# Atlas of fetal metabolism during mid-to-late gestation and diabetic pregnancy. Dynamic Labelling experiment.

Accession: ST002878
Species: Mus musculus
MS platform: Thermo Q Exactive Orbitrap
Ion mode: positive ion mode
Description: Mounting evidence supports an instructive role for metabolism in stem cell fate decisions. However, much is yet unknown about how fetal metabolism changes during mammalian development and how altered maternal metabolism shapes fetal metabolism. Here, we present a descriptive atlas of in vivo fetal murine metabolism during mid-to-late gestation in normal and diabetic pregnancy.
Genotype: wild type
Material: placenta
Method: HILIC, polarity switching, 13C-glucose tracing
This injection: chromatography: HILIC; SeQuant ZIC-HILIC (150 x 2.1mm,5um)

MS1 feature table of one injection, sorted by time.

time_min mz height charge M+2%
23.59 751.771 4.1e3 - -
23.59 103.087 3.8e3 - -
23.59 762.763 2.9e3 - -
23.59 279.100 2.4e3 - -
23.65 130.122 2.7e4 - -
23.65 206.024 7.6e3 - -
23.65 572.803 3.3e3 - -
23.65 573.949 3.2e3 - -
23.65 488.415 2.8e3 - -
23.65 244.190 2.6e3 - -
23.71 128.948 4.3e4 - -
23.71 232.040 1.4e4 - -
23.71 124.039 3.6e3 - -
23.71 80.948 2.9e3 - -
23.71 98.984 2.7e3 - -
23.76 711.753 3.8e3 - -
23.76 314.178 3.0e3 - -
23.76 540.533 2.7e3 - -
23.76 181.097 2.3e3 - -
23.82 185.153 3.3e3 - -
23.82 163.038 2.8e3 - -
23.82 99.081 2.7e3 - -
23.82 299.305 2.2e3 - -
23.88 100.076 3.6e4 - -
23.93 369.022 6.1e4 1 76
23.93 413.011 1.2e4 1 77
23.93 182.084 3.8e3 - -
23.93 112.124 3.7e3 - -
23.93 253.179 2.8e3 - -
23.99 128.970 6.8e3 - -
23.99 228.122 3.3e3 - -
23.99 98.071 3.1e3 - -
23.99 463.952 3.1e3 - -
23.99 813.772 2.4e3 - -
24.05 95.086 5.8e4 - -
24.05 112.108 2.0e4 - -
24.05 140.068 3.1e3 - -
24.05 169.072 2.5e3 - -
24.05 131.125 2.5e3 - -
24.05 438.831 2.3e3 - -
24.05 128.974 1.9e3 - -
24.11 90.092 4.0e4 - -
24.11 113.118 6.1e3 - -
24.11 482.403 2.6e3 - -
24.11 539.845 2.6e3 - -
24.11 126.022 2.3e3 - -
24.17 194.097 2.8e3 - -
24.17 88.022 2.7e3 - -
24.17 160.901 2.6e3 - -
24.17 457.415 2.3e3 - -
24.22 242.283 2.9e3 - -
24.22 157.085 2.7e3 - -
24.28 171.101 3.5e3 - -
24.28 884.789 3.1e3 - -
24.28 319.902 2.3e3 - -
24.28 158.096 2.3e3 - -
24.34 262.143 2.6e3 - -
24.34 198.185 2.5e3 - -
24.39 112.108 2.5e4 - -
24.39 112.099 5.1e3 - -
24.39 128.964 4.4e3 - -
24.46 244.132 3.1e3 - -
24.46 225.184 2.2e3 - -
24.51 95.086 6.6e4 - -
24.51 128.948 4.8e4 - -
24.51 153.102 3.2e3 - -
24.51 149.132 2.2e3 - -
24.51 137.025 2.2e3 - -
24.51 169.097 2.1e3 - -
24.57 141.138 3.5e3 - -
24.57 101.079 2.9e3 - -
24.57 251.199 2.6e3 - -
24.68 95.086 7.1e4 - -
24.68 112.108 3.0e4 - -
24.68 539.844 3.1e3 - -
24.68 824.763 3.0e3 - -
24.68 445.118 2.8e3 - -
24.74 186.185 4.8e3 - -
24.74 213.184 3.5e3 - -
24.74 157.085 3.3e3 - -
24.74 215.163 2.9e3 - -
24.74 452.320 2.7e3 - -
24.74 133.101 2.5e3 - -
24.80 99.044 3.4e3 - -
24.80 200.164 3.0e3 - -
24.80 183.137 2.8e3 - -
24.86 80.050 5.1e3 - -
24.86 404.433 3.9e3 - -
24.86 315.252 3.6e3 - -
24.86 138.055 3.2e3 - -
24.86 158.096 3.0e3 - -
24.86 130.065 3.0e3 - -
24.86 126.055 2.6e3 - -
24.92 156.042 5.8e3 - -
24.92 866.758 3.9e3 - -
24.92 136.112 3.7e3 - -
24.92 187.096 2.5e3 - -
24.92 255.231 2.2e3 - -
24.97 529.922 3.0e3 - -
24.97 285.179 3.0e3 - -
24.97 371.161 2.9e3 - -
24.97 526.429 2.7e3 - -
25.03 200.200 2.9e3 - -
25.03 112.095 2.8e3 - -
25.09 128.948 5.5e4 - -
25.09 234.929 5.8e3 - -
25.09 112.124 5.1e3 - -
25.09 572.803 4.1e3 - -
25.09 141.102 4.0e3 - -
25.09 96.081 3.1e3 - -
25.09 784.739 3.0e3 - -
25.09 99.081 2.8e3 - -
25.09 291.169 2.7e3 - -
25.09 242.157 2.6e3 - -
25.15 112.108 3.3e4 - -
25.15 101.079 3.6e3 - -
25.15 355.367 3.5e3 - -
25.15 156.101 3.4e3 - -
25.15 773.753 3.1e3 - -
25.20 147.080 4.3e3 - -
25.20 427.179 2.9e3 - -
25.27 128.936 8.6e3 - -
25.27 344.226 3.5e3 - -
25.27 120.056 2.1e3 - -
25.32 239.088 3.4e3 - -
25.38 128.964 7.6e3 - -
25.38 204.122 3.9e3 - -
25.38 133.086 3.4e3 - -
25.38 214.179 2.8e3 - -
25.38 83.086 2.3e3 - -
25.43 138.066 4.4e3 - -
25.43 824.764 4.4e3 - -
25.43 554.812 4.0e3 - -
25.43 123.964 3.3e3 - -
25.43 432.278 3.2e3 - -
25.43 209.153 3.1e3 - -
25.43 327.336 3.1e3 - -
25.43 569.915 2.5e3 - -
25.43 331.001 2.4e3 - -
25.49 113.118 8.7e3 - -
25.49 855.763 3.9e3 - -
25.55 102.091 2.7e4 - -
25.55 128.974 5.1e3 - -
25.55 212.105 4.5e3 - -
25.55 112.129 2.7e3 - -
25.61 250.999 3.8e3 - -
25.61 103.956 3.8e3 - -
25.61 488.415 3.3e3 - -
25.61 482.403 3.0e3 - -
25.61 463.952 2.9e3 - -
25.67 95.086 7.3e4 - -
25.67 274.925 6.2e3 - -
25.67 678.780 4.3e3 - -
25.67 157.086 3.7e3 - -
25.67 510.397 2.6e3 - -
25.67 79.023 2.5e3 - -
25.67 252.996 2.4e3 - -
25.67 541.397 2.4e3 - -
25.72 135.080 4.2e3 - -
25.72 749.799 4.0e3 - -
25.72 118.068 3.5e3 - -
25.72 194.097 3.4e3 - -
25.72 877.745 3.3e3 - -
25.72 187.107 2.7e3 - -
25.78 234.929 8.5e3 - -
25.78 80.025 3.8e3 - -
25.78 96.081 2.9e3 - -
25.78 110.104 2.7e3 - -
25.84 100.076 4.3e4 - -
25.84 227.200 4.1e3 - -
25.84 529.924 3.5e3 - -
25.84 126.055 3.4e3 - -
25.84 87.044 2.8e3 - -
25.84 452.320 2.8e3 - -
25.90 230.247 2.1e4 1 -
25.90 113.096 3.4e3 - -
25.90 570.455 2.5e3 - -
25.95 815.744 5.4e3 - -
25.95 327.077 3.2e3 - -
26.01 113.118 8.5e3 - -
26.01 615.811 4.7e3 - -
26.01 897.753 4.1e3 - -
26.01 242.157 3.3e3 - -
26.01 117.070 3.3e3 - -
26.01 98.071 3.2e3 - -
26.01 784.742 3.1e3 - -
26.01 132.101 3.0e3 - -
26.01 791.790 2.9e3 - -
26.07 225.184 3.2e3 - -
26.07 291.169 2.5e3 - -
26.12 212.086 4.4e3 - -
26.18 100.076 3.6e4 1 -
26.18 802.781 4.9e3 - -
26.18 128.975 4.2e3 - -
26.18 753.744 3.9e3 - -
26.18 195.137 3.8e3 - -
26.18 118.068 3.6e3 - -
26.23 128.948 8.6e4 - -
26.23 95.086 7.4e4 - -
26.23 112.108 2.7e4 1 -
